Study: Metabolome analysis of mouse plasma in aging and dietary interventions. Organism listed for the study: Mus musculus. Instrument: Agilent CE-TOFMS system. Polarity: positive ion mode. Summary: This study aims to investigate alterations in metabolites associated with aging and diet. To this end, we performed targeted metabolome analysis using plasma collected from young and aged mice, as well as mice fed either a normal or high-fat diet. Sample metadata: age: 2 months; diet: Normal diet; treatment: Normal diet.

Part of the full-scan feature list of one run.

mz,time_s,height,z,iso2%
101.009,2507,2.4e3,-,-
67.536,2507,2.2e3,-,-
66.436,2509,5.6e3,-,-
67.394,2509,2.3e3,-,-
116.986,2509,4.5e3,-,-
162.995,2509,3.4e3,-,-
66.959,2509,3.2e3,-,-
182.037,2509,2.9e3,-,-
267.228,2509,2.3e3,-,-
165.014,2510,2.4e3,-,-
66.822,2511,3.7e3,-,-
101.012,2511,3.0e3,-,-
385.290,2511,2.5e3,-,-
164.984,2511,2.3e3,-,-
487.358,2511,2.7e3,-,-
182.033,2512,2.7e3,-,-
67.299,2515,2.6e3,-,-
68.017,2515,4.0e3,-,-
107.069,2516,3.5e3,-,-
311.260,2517,4.4e3,-,-
487.365,2517,3.1e3,-,-
